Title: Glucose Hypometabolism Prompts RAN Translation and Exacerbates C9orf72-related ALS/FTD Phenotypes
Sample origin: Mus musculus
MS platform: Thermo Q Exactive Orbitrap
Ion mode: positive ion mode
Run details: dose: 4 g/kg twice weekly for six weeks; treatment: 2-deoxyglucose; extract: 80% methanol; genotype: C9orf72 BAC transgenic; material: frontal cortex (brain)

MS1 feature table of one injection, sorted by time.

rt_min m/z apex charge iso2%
6.16 167.081 7.1e4 - -
6.16 224.114 7.0e4 - -
6.16 446.760 6.9e4 - -
6.16 474.792 6.5e4 - -
6.16 390.563 6.5e4 - -
6.16 157.097 6.4e4 - -
6.16 406.732 6.3e4 - -
6.16 721.911 6.0e4 - -
6.16 751.957 5.2e4 - -
6.16 563.315 5.2e4 - -
6.16 544.993 5.2e4 3 -
6.16 286.175 5.0e4 - -
6.16 805.476 4.0e4 - -
6.18 154.072 3.9e5 - -
6.18 501.641 3.5e5 3 -
6.18 164.107 3.0e5 - -
6.18 180.101 1.9e5 - -
6.18 560.835 1.8e5 2 -
6.18 537.321 1.5e5 3 -
6.18 196.102 1.3e5 - -
6.18 146.154 1.1e5 - -
6.18 467.784 1.0e5 2 -
6.18 617.868 9.1e4 2 -
6.18 201.051 8.8e4 - -
6.18 174.091 8.6e4 - -
6.18 260.160 7.3e4 - -
6.18 502.643 6.6e4 - -
6.18 490.622 5.5e4 - -
6.18 417.758 5.0e4 - -
6.18 150.055 4.7e4 - -
6.18 647.337 4.0e4 - -
6.20 226.128 3.8e5 - -
6.20 160.024 2.8e5 - -
6.20 252.145 1.9e5 - -
6.20 580.850 1.7e5 2 -
6.20 196.983 1.2e5 - -
6.20 854.829 9.4e4 - -
6.20 741.443 9.1e4 - -
6.20 223.107 6.8e4 - -
6.20 471.290 6.4e4 - -
6.20 119.035 6.2e4 - -
6.20 231.170 6.2e4 - -
6.20 244.133 5.8e4 - -
6.20 482.616 4.5e4 - -
6.20 788.430 4.3e4 3 -
6.20 247.096 4.1e4 - -
6.22 311.039 4.7e5 1 9
6.22 296.062 1.5e5 - -
6.22 259.164 8.9e4 - -
6.22 160.061 7.1e4 - -
6.22 267.154 6.6e4 - -
6.22 307.150 6.5e4 - -
6.22 567.142 5.2e4 - -
6.22 235.013 4.9e4 - -
6.22 247.057 4.6e4 - -
6.24 137.050 4.8e5 - -
6.24 137.041 3.9e5 - -
6.24 99.055 2.5e5 - -
6.24 371.051 2.2e5 - -
6.24 276.040 1.7e5 - -
6.24 208.133 1.7e5 - -
6.24 317.047 1.4e5 - -
6.24 186.091 1.2e5 - -
6.24 405.179 7.1e4 - -
6.24 175.999 6.4e4 - -
6.24 189.102 4.6e4 - -
6.26 181.009 4.6e5 - -
6.26 222.148 1.5e5 - -
6.26 224.038 1.1e5 - -
6.26 222.036 8.5e4 - -
6.26 292.057 7.9e4 - -
6.26 370.114 5.4e4 - -
6.26 313.683 5.3e4 - -
6.26 339.029 5.2e4 - -
6.26 178.086 4.7e4 - -
6.26 183.112 4.1e4 - -
6.28 165.102 3.2e5 1 -
6.28 295.046 1.0e5 - -
6.30 84.081 3.7e5 - -
6.30 338.215 7.2e4 - -
6.30 128.120 6.6e4 - -
6.30 235.153 4.3e4 - -
6.30 191.127 4.0e4 - -
6.32 121.072 1.9e5 - -
6.37 200.034 5.3e5 1 -
6.37 241.060 3.7e5 1 -
6.37 185.107 1.3e5 - -
6.37 113.107 8.9e4 - -
6.37 240.134 6.9e4 - -
6.37 131.118 4.9e4 - -
6.37 317.016 4.9e4 - -
6.37 202.991 4.4e4 - -
6.39 102.066 5.4e5 - -
6.39 240.079 1.1e5 - -
6.39 219.039 1.0e5 - -
6.39 260.066 8.1e4 - -
6.39 311.159 6.6e4 - -
6.39 181.039 5.1e4 - -
6.39 184.056 4.0e4 - -
6.41 200.128 4.9e4 - -
6.43 182.026 4.0e5 1 -
6.43 202.154 2.0e5 - -
6.43 149.107 1.8e5 - -
6.43 228.097 5.7e4 - -
6.43 196.123 4.3e4 - -
6.43 286.150 4.3e4 - -
6.43 230.139 4.0e4 - -
6.50 140.070 1.3e5 - -
6.52 120.102 4.1e5 - -
6.52 139.097 1.4e5 - -
6.52 230.094 8.0e4 - -
6.52 139.086 6.9e4 - -
6.52 222.129 5.3e4 - -
6.52 521.285 5.0e4 - -
6.54 166.077 1.0e5 - -
6.54 244.111 8.6e4 - -
6.54 122.060 4.5e4 - -
6.54 146.018 3.9e4 - -
6.56 308.695 3.0e5 2 -
6.56 186.098 2.9e5 - -
6.56 189.123 2.9e5 1 -
6.56 243.170 2.2e5 1 -
6.56 143.118 1.4e5 - -
6.56 447.271 6.4e4 - -
6.56 742.915 4.1e4 2 -
6.58 210.049 2.1e5 - -
6.58 401.249 1.9e5 - -
6.58 196.080 1.2e5 - -
6.58 552.948 1.0e5 - -
6.58 578.331 8.3e4 3 -
6.58 411.160 8.1e4 - -
6.58 455.269 6.3e4 - -
6.58 498.785 6.3e4 2 -
6.58 206.991 5.5e4 - -
6.58 156.102 4.5e4 - -
6.58 327.062 4.0e4 - -
6.58 960.522 4.0e4 2 -
6.60 302.124 2.2e5 - -
6.60 483.260 1.8e5 2 -
6.60 504.293 1.1e5 - -
6.60 190.086 9.4e4 - -
6.60 449.241 9.1e4 2 -
6.60 663.371 9.0e4 2 -
6.60 547.316 8.8e4 2 -
6.60 149.059 8.5e4 - -
6.60 438.578 7.1e4 - -
6.60 131.049 6.9e4 - -
6.60 438.237 6.7e4 - -
6.60 270.147 6.4e4 - -
6.60 142.097 6.0e4 - -
6.60 283.205 5.9e4 - -
6.60 245.149 5.7e4 - -
6.60 619.359 5.4e4 - -
6.60 954.520 5.3e4 - -
6.60 502.310 5.0e4 - -
6.60 755.749 4.3e4 3 -
6.60 566.663 4.2e4 - -
6.62 144.080 1.5e5 - -
6.62 160.133 9.1e4 - -
6.62 167.083 8.0e4 - -
6.62 695.415 7.6e4 2 -
6.62 172.116 6.3e4 - -
6.62 161.107 6.2e4 - -
6.62 676.882 6.1e4 - -
6.62 510.800 5.4e4 - -
6.62 131.081 5.4e4 - -
6.62 164.070 5.0e4 - -
6.62 662.363 4.4e4 - -
6.64 176.107 3.2e5 1 -
6.64 86.096 2.6e5 - -
6.64 151.144 1.7e5 - -
6.64 164.091 1.4e5 - -
6.64 503.782 1.4e5 - -
6.64 180.044 8.1e4 - -
6.64 436.239 8.0e4 3 -
6.64 337.240 6.3e4 - -
6.64 250.128 5.8e4 - -
6.64 305.080 4.8e4 - -
6.64 106.045 4.1e4 - -
6.66 212.102 1.5e5 - -
6.66 418.250 1.3e5 2 -
6.66 338.235 1.0e5 - -
6.66 618.858 8.9e4 - -
6.66 533.324 8.4e4 - -
6.66 553.282 7.8e4 - -
6.66 137.070 6.3e4 - -
6.66 264.054 6.1e4 - -
6.66 504.794 5.6e4 - -
6.66 169.060 5.1e4 - -
6.66 269.106 4.9e4 - -
6.66 573.575 3.9e4 - -
6.68 146.980 2.3e5 - -
6.68 174.148 1.7e5 - -
6.68 85.028 1.3e5 - -
6.68 117.102 1.0e5 - -
6.68 618.236 8.4e4 - -
6.68 246.144 7.9e4 - -
6.68 103.054 7.7e4 - -
6.68 128.070 7.5e4 - -
6.68 253.179 5.8e4 - -
6.68 262.981 4.9e4 - -
6.68 758.417 4.8e4 - -
6.71 222.004 1.9e5 - -
6.71 523.282 1.3e5 2 -
6.71 510.298 1.1e5 - -
6.71 100.112 9.8e4 - -
6.71 498.287 7.8e4 - -
6.71 141.102 7.4e4 - -
6.71 426.221 7.4e4 2 -
6.71 491.285 7.0e4 - -
6.71 424.305 6.3e4 - -
6.71 299.243 5.8e4 - -
6.71 198.140 5.3e4 - -
6.71 480.276 4.1e4 - -
6.73 718.868 2.2e5 2 -
6.73 630.307 8.4e4 - -
6.73 535.792 7.4e4 - -
6.73 770.942 6.1e4 - -
6.73 104.992 6.0e4 - -
6.73 756.939 5.5e4 - -
6.75 204.107 3.3e5 - -
6.75 85.028 2.8e5 - -
6.75 145.049 2.6e5 - -
6.75 229.227 1.7e5 - -
6.75 166.097 1.1e5 - -
6.75 373.213 9.5e4 - -
6.75 611.339 7.0e4 - -
6.75 559.316 6.3e4 - -
6.75 760.217 6.1e4 - -
6.75 213.159 5.2e4 - -
6.77 128.953 1.1e5 - -
6.77 759.219 6.9e4 - -
6.77 676.380 6.7e4 - -
6.77 953.513 5.2e4 - -
6.77 227.102 4.9e4 - -
6.79 226.104 4.0e5 - -
6.79 271.096 1.2e5 - -
6.79 407.237 9.5e4 - -
6.79 124.075 8.8e4 - -
6.79 227.085 7.7e4 - -
6.79 574.076 5.1e4 - -
6.79 228.232 4.7e4 - -
6.81 106.086 3.9e5 - -
6.81 88.112 2.5e5 - -
6.81 112.050 2.2e5 - -
6.81 154.086 1.4e5 - -
6.81 112.075 1.3e5 - -
6.81 115.086 1.3e5 - -
6.81 133.099 1.1e5 - -
6.81 217.106 5.9e4 - -
6.81 185.091 5.8e4 - -
6.83 213.098 1.5e5 - -
6.83 87.100 1.2e5 - -
6.83 176.065 1.0e5 - -
6.83 268.139 6.8e4 - -
6.83 138.127 6.7e4 - -
6.83 153.065 6.0e4 - -
6.83 226.047 5.8e4 - -
6.83 373.547 5.2e4 - -
6.83 158.081 4.9e4 - -
6.85 127.072 1.2e5 - -
6.85 204.186 5.2e4 - -
6.85 745.752 4.4e4 - -
6.87 208.153 1.6e5 - -
6.87 184.064 1.0e5 - -
6.87 187.068 8.5e4 - -
6.87 757.920 5.0e4 - -
6.89 160.096 1.9e5 - -
6.89 159.157 1.1e5 - -
6.89 290.085 7.7e4 - -
6.89 101.107 5.8e4 - -
6.89 427.107 5.2e4 - -
6.89 452.265 4.4e4 - -
6.89 415.567 4.1e4 - -
6.91 490.277 1.5e5 2 -
6.91 857.444 1.3e5 3 -
6.91 677.866 1.1e5 - -
6.91 217.154 1.1e5 - -
6.91 112.112 7.7e4 - -
6.91 186.112 7.1e4 - -
6.91 223.165 6.5e4 - -
6.91 693.316 5.1e4 - -
6.91 193.154 5.0e4 - -
6.91 274.143 4.7e4 - -
6.91 354.077 4.6e4 - -
6.91 208.990 4.6e4 - -
6.93 268.103 4.9e5 - -
6.93 313.051 1.9e5 - -
6.93 648.851 1.3e5 - -
6.93 125.107 1.1e5 - -
6.93 370.171 1.1e5 - -
6.93 188.175 9.6e4 - -
6.93 449.058 7.3e4 - -
6.93 684.200 6.0e4 - -
6.93 135.055 4.6e4 - -
6.95 152.056 3.9e5 - -
6.95 108.080 2.8e5 - -
6.95 321.201 2.6e5 - -
6.95 217.118 1.6e5 - -
6.95 191.048 1.5e5 - -
6.95 178.133 9.5e4 - -
6.95 386.218 8.4e4 - -
6.95 480.174 6.9e4 - -
6.95 339.219 6.8e4 - -
6.95 426.267 6.2e4 - -
6.95 178.143 6.1e4 - -
6.95 191.121 4.9e4 - -
6.97 309.041 2.7e5 - -
6.97 177.136 2.3e5 - -
6.97 541.283 1.4e5 2 -
6.97 495.785 1.1e5 - -
6.97 518.800 1.0e5 2 -
6.97 234.133 8.8e4 - -
6.97 793.437 8.6e4 - -
6.97 581.131 8.4e4 - -
6.97 717.033 8.1e4 - -
6.97 172.133 6.9e4 - -
6.97 247.096 5.1e4 - -
6.99 140.068 5.0e5 - -
6.99 119.083 4.9e5 - -
6.99 648.349 2.4e5 1 -
6.99 293.074 1.5e5 - -
6.99 175.107 1.1e5 - -
6.99 556.141 8.9e4 - -
6.99 156.042 8.7e4 - -
6.99 822.458 8.6e4 - -
6.99 468.276 7.9e4 - -
6.99 104.107 6.3e4 - -
6.99 313.094 5.7e4 - -
6.99 209.128 5.0e4 - -
7.01 137.040 5.3e5 - -
7.01 408.148 1.6e5 - -
7.01 137.037 1.2e5 - -
7.01 386.166 1.2e5 - -
7.01 635.135 1.1e5 - -
7.01 767.403 1.0e5 - -
7.01 139.052 8.5e4 - -
7.01 250.050 5.7e4 - -
7.01 968.518 5.6e4 - -
7.01 792.103 4.7e4 - -
7.03 118.081 3.5e5 - -
7.03 269.075 2.7e5 - -
7.03 685.704 2.6e5 - -
7.03 137.038 2.4e5 - -
7.03 514.272 2.3e5 - -
7.03 408.081 2.2e5 - -
7.03 288.191 1.8e5 - -
7.03 119.092 1.6e5 - -
7.03 320.867 1.4e5 - -
7.03 269.068 1.4e5 - -
7.03 218.138 1.4e5 - -
7.03 222.158 1.0e5 - -
7.03 118.096 9.7e4 - -
7.03 133.133 9.3e4 - -
7.03 307.121 8.9e4 - -
7.03 201.159 7.0e4 - -
7.03 136.097 5.9e4 - -
7.03 118.068 5.8e4 - -
7.03 645.688 5.7e4 3 -
7.05 727.405 1.1e5 3 -
7.05 119.035 1.1e5 - -
7.05 224.127 9.8e4 - -
7.05 196.096 9.5e4 - -
7.05 154.072 9.2e4 - -
7.05 687.399 9.2e4 - -
7.05 147.080 8.6e4 - -
7.05 690.181 8.5e4 - -
7.05 134.117 7.4e4 - -
7.05 677.709 7.1e4 3 -
7.05 716.365 6.6e4 3 -
7.07 686.373 1.3e5 - -
7.07 677.375 1.2e5 - -
7.07 110.035 7.5e4 - -
7.07 730.921 7.1e4 - -
7.07 896.454 6.5e4 2 -
7.07 480.798 5.8e4 - -
7.07 788.759 4.7e4 - -
7.09 333.099 3.7e5 - -
7.09 510.179 2.5e5 - -
7.09 255.144 2.2e5 - -
7.09 502.156 1.2e5 - -
7.09 835.464 1.2e5 2 -
7.09 162.148 8.7e4 - -
7.09 160.061 8.7e4 - -
7.09 822.960 8.4e4 2 -
7.09 589.339 7.1e4 - -
7.09 227.138 7.0e4 - -
7.09 450.928 6.9e4 - -
7.09 693.051 6.7e4 - -
7.09 342.176 6.6e4 - -
7.09 514.773 6.4e4 - -
7.09 314.145 6.0e4 - -
7.09 367.055 6.0e4 - -
7.09 343.171 5.4e4 - -
7.11 245.149 4.0e5 1 -
7.11 686.039 2.3e5 - -
7.11 128.107 1.8e5 - -
7.11 202.107 1.4e5 - -
7.11 372.150 1.4e5 - -
7.11 258.073 1.2e5 - -
